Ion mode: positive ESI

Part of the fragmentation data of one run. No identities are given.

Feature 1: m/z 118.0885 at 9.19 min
74.042:2 93.955:5 97.012:9 114.047:9 118.086:100

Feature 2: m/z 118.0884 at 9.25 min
105.050:9 113.965:6 114.895:2 118.088:100

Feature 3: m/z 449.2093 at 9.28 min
86.057:15 94.065:21 104.051:13 122.060:17 123.042:13 149.025:20 180.081:13 183.012:14 203.115:14 246.093:22 285.077:13 287.873:13 328.147:100 341.054:13 360.924:13 366.026:13 386.008:15 446.742:13

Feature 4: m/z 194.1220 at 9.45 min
79.053:9 80.058:9 89.039:9 90.042:9 105.082:13 106.074:9 107.050:22 133.065:15 135.043:100 135.075:23 136.046:9 138.062:9 148.017:12 148.032:9 148.959:9 149.915:9 171.000:10 175.096:10

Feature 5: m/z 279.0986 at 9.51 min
118.084:16 121.027:23 132.994:16 149.023:100 149.986:21 153.959:19 173.048:25 176.987:83 177.978:19 178.999:22 183.040:17 194.996:27 195.989:26 196.005:27 201.069:18 202.109:16 219.056:43 220.056:18

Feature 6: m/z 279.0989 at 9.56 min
96.052:13 105.044:14 108.957:16 128.061:24 149.023:100 150.002:12 150.981:14 176.983:50 178.998:23 185.037:21 191.006:18 194.993:19 201.044:15 202.054:23 203.000:16 219.060:51 236.036:22 252.868:13

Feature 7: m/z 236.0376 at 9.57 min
86.057:29 92.050:28 125.003:100 131.086:30 132.998:32 136.957:28 140.016:28 149.096:26 152.995:87 153.993:29 162.054:30 172.095:26 176.984:58 193.003:27 197.912:28 206.937:28 212.939:27 215.015:33

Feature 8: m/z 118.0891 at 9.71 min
89.039:8 92.052:7 99.038:13 101.046:4 111.981:11 112.965:8 113.962:7 115.962:10 118.086:100 118.093:58

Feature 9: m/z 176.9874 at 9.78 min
78.034:22 84.963:22 91.056:40 105.074:21 112.041:21 113.095:12 116.048:18 119.050:44 123.971:20 129.071:25 131.978:28 137.039:100 137.062:41 143.976:17 148.989:25 158.151:22 164.957:23 167.026:26

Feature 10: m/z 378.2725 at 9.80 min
120.078:19 136.061:6 176.145:7 188.988:10 194.950:11 219.873:7 224.899:9 226.869:6 236.089:9 254.888:6 260.968:6 274.122:6 289.929:7 292.228:12 307.911:8 342.886:7 353.893:10 378.272:100

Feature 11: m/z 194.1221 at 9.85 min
72.938:7 92.900:6 92.910:6 105.070:23 106.071:11 107.049:50 108.049:17 128.923:7 132.917:7 133.063:20 135.045:100 136.047:25 138.050:6 138.061:6 150.129:7 154.162:7 158.078:7 186.941:6

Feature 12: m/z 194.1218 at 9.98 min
89.041:9 105.070:47 107.049:32 109.038:10 124.946:9 133.064:37 135.045:100 136.050:10 139.066:8 140.061:11 140.966:9 168.040:9 175.051:9 176.073:9 177.089:9 188.956:12 192.142:16 194.119:35

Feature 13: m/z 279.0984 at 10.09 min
118.942:15 148.990:11 149.022:45 153.958:14 159.970:9 163.978:12 173.052:18 176.986:37 177.007:15 177.978:10 179.007:13 191.070:10 194.997:16 197.012:15 219.059:33 219.074:12 221.008:10 279.095:100

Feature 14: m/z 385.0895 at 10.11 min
109.100:24 130.963:25 236.068:27 252.978:24 254.885:25 254.973:29 259.846:27 266.904:24 281.866:24 293.978:27 309.867:27 322.940:28 329.226:30 340.328:27 357.209:32 365.716:25 374.669:27 385.088:100

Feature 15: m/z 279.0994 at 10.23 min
132.996:16 136.953:15 149.023:100 153.957:53 171.033:25 173.051:17 176.984:54 176.996:36 177.988:15 179.003:41 183.036:21 194.996:53 195.994:25 201.043:18 204.997:12 219.033:14 219.058:66 223.027:13

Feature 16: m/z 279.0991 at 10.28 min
105.035:14 108.961:14 136.951:19 149.023:100 149.984:14 150.031:13 153.963:12 154.080:13 176.983:79 177.984:16 178.988:11 178.999:17 183.037:13 194.993:22 205.017:14 208.933:12 219.058:76 220.061:21

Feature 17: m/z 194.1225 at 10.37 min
77.043:5 96.049:5 98.093:5 104.064:5 105.070:24 107.050:34 107.073:5 133.064:15 134.057:6 134.068:8 135.045:100 136.047:10 136.054:7 138.071:4 194.125:11

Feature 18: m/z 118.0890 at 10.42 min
71.930:1 97.048:7 98.898:4 98.959:6 107.011:2 113.025:6 118.087:100

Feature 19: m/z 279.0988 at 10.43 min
141.008:9 148.982:7 148.992:10 149.023:36 149.041:8 151.029:6 153.957:10 167.984:9 173.049:7 176.981:32 194.995:22 196.002:6 202.995:9 219.057:31 219.084:10 221.008:9 223.017:6 279.095:100

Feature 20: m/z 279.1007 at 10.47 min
132.085:12 136.952:17 148.992:12 149.024:100 153.956:33 154.076:14 171.030:12 173.056:13 176.984:27 177.012:16 177.982:34 183.029:26 194.994:28 201.045:28 201.055:15 202.999:15 219.055:78 253.879:18

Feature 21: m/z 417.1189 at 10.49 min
165.069:32 179.057:30 179.150:20 210.934:25 224.906:24 295.081:51 296.078:30 297.074:33 308.062:32 309.999:23 313.098:26 345.096:59 375.903:21 384.068:32 385.083:57 385.100:21 399.100:100 400.101:34

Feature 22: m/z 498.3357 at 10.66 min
199.133:100 199.160:8 200.146:11 201.137:7 243.155:6 251.882:5 287.185:6 331.198:7 331.216:6 463.290:6 481.302:4

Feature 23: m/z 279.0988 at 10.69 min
121.028:16 128.062:9 136.951:9 148.991:15 149.023:47 150.028:10 150.981:8 171.034:9 176.985:16 176.987:21 176.992:21 179.002:22 219.063:38 219.082:11 220.058:14 236.040:12 238.051:11 279.095:100

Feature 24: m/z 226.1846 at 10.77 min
91.054:53 92.065:10 93.068:38 95.053:15 97.102:10 103.054:14 105.052:12 115.999:12 121.070:56 128.111:12 165.054:100 166.056:31 166.940:11 167.061:15 180.174:41 202.082:10 224.130:53 226.185:10

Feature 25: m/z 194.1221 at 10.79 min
82.063:6 90.949:6 92.901:9 96.045:7 107.050:29 110.068:7 111.915:5 126.858:7 133.067:8 133.077:7 133.098:6 134.068:6 135.046:100 136.048:6 138.067:10 150.935:7 191.884:7 192.135:11

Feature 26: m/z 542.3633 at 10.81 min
109.105:4 133.089:4 155.108:5 199.133:100 199.154:8 200.137:10 331.205:9 507.315:9 508.336:5 542.363:17

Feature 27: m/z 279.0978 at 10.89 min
148.989:6 149.024:20 149.039:6 153.955:8 154.074:9 167.035:6 171.035:9 176.985:30 177.985:8 195.001:15 201.045:7 202.999:6 219.030:8 219.056:19 221.008:10 223.020:6 255.911:6 279.094:100

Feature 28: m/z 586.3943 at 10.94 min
151.142:15 190.012:14 199.134:100 201.062:13 209.897:14 224.980:14 265.161:16 299.850:14 330.864:14 338.799:14 354.811:14 378.987:14 415.789:15 431.458:14 442.823:14 471.768:19 551.346:24 553.348:24

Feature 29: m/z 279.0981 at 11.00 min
130.066:5 148.990:10 149.017:8 149.027:12 153.956:23 153.972:8 172.036:5 173.056:6 176.987:35 179.000:13 194.995:13 194.999:14 201.045:7 219.059:31 220.062:6 236.120:5 238.049:12 279.096:100

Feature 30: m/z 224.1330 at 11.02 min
91.053:62 92.057:14 93.040:9 93.072:69 95.049:23 97.062:8 102.047:19 104.045:9 119.050:20 121.064:52 122.064:9 163.049:8 164.953:7 165.055:100 171.116:7 185.984:7 214.948:7 214.986:7

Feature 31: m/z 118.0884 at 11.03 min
81.037:3 90.949:6 92.046:2 97.010:9 105.014:8 105.033:10 108.100:4 114.985:6 118.087:100

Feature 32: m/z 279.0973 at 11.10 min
95.006:10 136.951:9 148.988:19 149.024:53 152.064:11 153.954:10 154.077:13 154.962:11 173.052:18 176.981:17 176.990:10 177.980:14 179.002:13 197.010:9 202.995:10 203.004:9 219.061:43 279.094:100

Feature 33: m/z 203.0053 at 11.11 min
84.961:100 84.987:24 100.968:33 102.969:26 107.949:30 123.079:25 131.973:70 133.958:27 133.978:27 134.977:54 134.995:29 140.012:32 149.991:56 154.963:82 165.983:25 165.994:28 180.980:27 195.069:29

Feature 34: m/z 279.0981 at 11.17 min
121.027:10 121.031:10 136.954:12 149.026:64 150.028:11 152.061:7 154.075:9 176.985:20 177.977:16 194.996:8 196.000:8 205.012:11 219.054:17 219.065:16 220.059:9 236.019:9 238.054:8 279.097:100

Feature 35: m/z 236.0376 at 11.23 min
84.967:23 104.061:24 114.941:24 115.072:24 125.003:41 133.958:24 137.053:23 149.979:29 157.042:23 176.972:27 176.985:100 177.089:25 184.968:30 188.912:31 195.007:27 208.933:28 211.931:32 212.971:25

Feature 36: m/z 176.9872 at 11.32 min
85.048:30 86.083:26 102.053:25 105.075:27 119.050:27 127.035:25 130.062:22 132.973:24 133.044:30 136.987:29 137.038:100 138.030:44 142.081:26 148.992:52 149.989:26 150.988:31 169.974:23 174.024:26

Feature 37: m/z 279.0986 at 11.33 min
108.958:12 121.028:6 148.973:7 149.025:69 153.955:14 154.073:7 154.964:6 165.023:5 171.024:7 173.051:10 176.984:34 177.982:9 191.000:9 201.043:7 202.998:11 219.043:6 219.055:18 279.096:100

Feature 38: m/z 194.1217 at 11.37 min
79.053:6 99.083:6 102.975:5 103.055:5 105.043:12 106.074:6 107.050:42 107.082:4 110.084:5 121.963:6 133.059:9 133.068:11 133.076:11 135.045:100 136.049:15 146.980:5 167.973:5 194.119:24

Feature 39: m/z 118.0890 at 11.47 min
80.934:10 100.054:11 105.045:13 106.016:9 114.049:9 118.086:100

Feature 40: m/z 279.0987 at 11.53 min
121.031:6 141.012:10 149.023:37 154.081:9 154.089:7 155.097:7 176.984:37 177.986:11 178.998:14 179.007:7 194.998:10 196.008:8 201.049:21 209.079:7 219.057:58 220.059:9 275.940:6 279.095:100

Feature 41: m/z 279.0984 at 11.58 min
136.955:7 148.991:13 149.026:30 149.041:16 154.076:10 173.054:13 176.985:16 176.999:8 177.996:8 178.978:8 194.988:8 201.046:9 202.999:12 219.055:24 220.030:8 236.026:9 238.047:7 279.094:100

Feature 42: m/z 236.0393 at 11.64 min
78.997:20 107.092:19 117.074:23 118.944:22 125.006:100 125.119:19 135.055:21 149.013:20 150.965:22 153.953:21 163.979:21 176.986:58 179.072:30 183.960:20 194.994:20 199.992:21 214.067:24 219.079:21

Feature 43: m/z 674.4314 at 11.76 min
102.067:12 158.062:11 171.016:12 184.085:12 185.099:100 185.115:17 199.140:11 230.092:12 355.830:12 440.397:11 499.964:11 544.841:12 544.862:12 598.367:12 624.859:13 625.786:14 654.785:11 674.437:37

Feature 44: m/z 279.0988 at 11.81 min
95.004:18 121.041:25 130.981:19 136.952:20 148.966:25 148.988:29 149.026:29 154.080:25 176.987:67 179.001:29 183.037:30 194.997:30 196.002:23 201.041:24 217.027:31 219.056:100 220.060:35 226.899:19

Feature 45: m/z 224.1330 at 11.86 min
91.053:46 92.047:15 93.070:71 121.069:26 122.071:10 155.021:10 165.054:55 165.065:15 169.033:36 170.041:11 171.012:48 172.012:10 180.985:10 195.093:57 196.978:35 209.012:19 214.988:40 224.129:100

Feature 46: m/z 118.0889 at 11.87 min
84.948:6 102.052:7 104.914:4 118.086:100

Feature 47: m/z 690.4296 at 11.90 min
168.055:5 183.083:24 184.089:9 201.094:100 201.115:11 201.130:4 202.100:8 203.086:5 246.088:5 628.418:8 646.410:7 646.419:6 646.435:7 690.420:51

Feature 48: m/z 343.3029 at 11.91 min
226.898:4 240.234:100 240.253:13 241.237:11 244.906:4

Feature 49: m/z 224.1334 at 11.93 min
77.041:13 79.057:7 81.032:7 89.036:6 91.056:59 93.071:62 103.055:24 105.067:7 119.047:7 121.065:64 155.974:14 163.037:7 165.056:100 165.073:13 166.057:10 166.071:7 207.140:7 224.131:90

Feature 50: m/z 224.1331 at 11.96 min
79.051:17 91.055:56 91.066:8 93.069:34 94.071:18 103.051:8 116.972:17 121.066:58 147.984:7 155.977:7 161.964:10 163.040:12 163.087:11 165.054:100 166.050:7 166.060:7 177.955:12 187.052:7

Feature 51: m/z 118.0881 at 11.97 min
71.914:2 75.995:6 76.932:2 84.948:3 89.090:5 89.939:6 113.970:7 115.033:4 118.087:100

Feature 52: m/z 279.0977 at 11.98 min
132.995:27 136.948:40 147.972:16 149.025:42 153.960:17 173.052:24 176.983:50 177.979:22 183.038:19 194.999:33 201.044:14 219.057:100 219.076:25 219.968:18 220.061:43 223.027:25 257.899:20 260.044:19

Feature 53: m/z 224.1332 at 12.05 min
91.054:50 93.071:45 95.054:5 102.949:5 103.055:30 116.972:15 121.064:41 121.077:5 121.094:6 132.961:9 144.121:6 150.982:6 156.976:14 165.055:100 184.958:6 205.996:6 214.928:6 224.132:55

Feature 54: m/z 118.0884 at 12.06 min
91.054:7 96.102:3 101.949:8 103.055:4 107.021:10 112.967:9 114.043:12 114.967:10 118.086:100

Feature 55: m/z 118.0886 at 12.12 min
77.922:5 86.121:7 104.020:7 111.936:3 113.970:6 118.086:100

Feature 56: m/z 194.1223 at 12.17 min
105.088:7 106.072:7 107.050:39 107.063:11 118.042:12 120.056:6 135.044:100 135.116:6 136.044:8 136.051:9 139.965:7 140.055:7 151.074:8 161.050:7 164.980:13 169.946:7 192.134:10 192.156:12

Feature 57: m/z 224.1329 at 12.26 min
82.028:8 91.053:75 93.070:34 95.050:7 103.055:11 114.952:9 120.061:8 121.065:38 122.073:8 134.988:7 145.100:7 155.971:12 165.053:100 165.084:9 166.062:10 169.032:17 184.956:8 205.210:7

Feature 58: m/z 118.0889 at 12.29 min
76.932:8 90.946:7 96.010:11 105.038:11 107.974:12 113.962:7 118.086:100

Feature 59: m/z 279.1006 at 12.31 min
136.953:30 149.024:100 149.987:13 151.967:11 152.082:14 154.077:11 154.967:11 167.036:21 171.008:15 171.039:15 176.987:59 177.978:17 194.996:18 196.001:19 219.057:60 219.070:15 220.060:13 255.920:17

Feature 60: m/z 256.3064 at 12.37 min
108.089:53 117.996:62 134.954:53 138.032:64 140.067:100 144.175:91 146.998:64 159.975:53 172.955:55 174.983:100 175.029:55 176.989:88 188.971:53 201.152:53 204.940:59 207.987:55 217.904:81 251.913:90

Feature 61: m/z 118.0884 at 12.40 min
104.020:6 108.051:8 118.086:100

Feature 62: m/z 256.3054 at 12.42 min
79.039:14 104.112:13 117.977:13 133.978:18 135.117:22 137.114:14 139.041:12 139.891:14 142.163:12 144.175:100 174.989:18 176.988:17 181.199:12 199.970:12 200.002:19 226.181:19 252.912:23 254.151:17

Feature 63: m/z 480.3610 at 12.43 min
94.070:30 112.077:26 161.108:32 180.088:30 206.105:70 224.900:43 242.996:34 277.927:38 334.981:27 337.004:30 354.811:32 357.970:28 398.731:30 405.805:29 450.071:27 462.351:49 475.743:30 480.356:100

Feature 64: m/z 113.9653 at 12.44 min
74.936:67 91.551:44 98.063:100 98.321:67 107.514:63

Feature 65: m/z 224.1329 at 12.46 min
91.055:33 93.068:25 93.075:15 93.091:7 117.984:6 119.054:11 121.064:45 132.959:16 138.982:10 144.080:7 149.026:32 150.030:7 151.112:6 152.960:6 165.056:100 165.951:6 166.063:19 184.954:7

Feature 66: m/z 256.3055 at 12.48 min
134.954:46 135.118:41 135.978:39 144.176:100 174.987:64 176.986:48 193.062:42 197.002:40 197.108:40 203.923:86 210.919:54 224.941:40 225.897:40 228.891:41 238.069:44 246.000:44 249.958:48 251.908:40

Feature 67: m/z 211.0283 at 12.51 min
108.051:16 112.944:16 124.080:20 131.084:19 131.930:19 133.971:15 152.984:15 165.017:40 167.953:19 169.984:14 188.971:15 192.100:28 193.010:100 193.105:15 194.021:19 194.048:21 197.108:13 205.941:21

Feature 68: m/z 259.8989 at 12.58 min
159.964:32 161.133:24 162.975:32 174.977:41 174.992:44 176.985:100 177.984:71 179.023:42 180.019:39 195.178:33 204.944:30 205.022:28 209.899:39 216.015:44 226.892:38 235.904:33 246.007:38 254.939:23

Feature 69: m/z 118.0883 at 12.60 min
75.948:5 84.935:8 87.989:2 98.093:8 102.985:2 105.970:4 116.058:5 118.087:100

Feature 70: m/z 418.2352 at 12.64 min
86.094:41 148.982:61 158.005:49 161.986:45 184.070:41 199.131:41 204.943:63 290.871:42 294.846:59 299.814:56 317.821:75 354.915:49 372.206:44 389.224:44 390.238:100 399.092:58 416.186:48 418.241:93

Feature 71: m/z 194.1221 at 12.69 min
89.040:17 91.045:7 105.070:9 107.049:39 117.933:11 118.067:6 125.975:6 132.961:6 133.065:21 134.080:6 135.044:100 136.050:11 138.068:10 153.934:6 188.924:6 189.963:6 192.139:11 194.118:29

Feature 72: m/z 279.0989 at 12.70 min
119.089:11 121.030:21 128.064:16 130.071:15 148.990:22 149.022:88 154.073:11 171.035:12 173.048:12 176.984:54 179.000:11 183.036:39 191.068:14 195.975:13 197.011:11 201.058:12 205.024:13 219.058:100

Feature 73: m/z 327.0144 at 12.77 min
98.985:100 101.096:18 135.064:18 147.115:24 194.100:18 195.094:26 224.035:18 234.952:20 243.899:21 261.885:30 262.903:21 279.902:38 281.898:25 282.885:36 296.948:33 304.880:19 310.922:20 310.941:18

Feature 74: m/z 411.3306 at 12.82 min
125.135:65 132.961:29 143.035:29 184.075:86 240.922:31 248.874:49 249.165:42 251.177:34 269.014:30 269.196:41 271.168:32 304.945:36 308.967:41 353.831:30 362.868:52 375.298:75 391.300:40 411.327:100
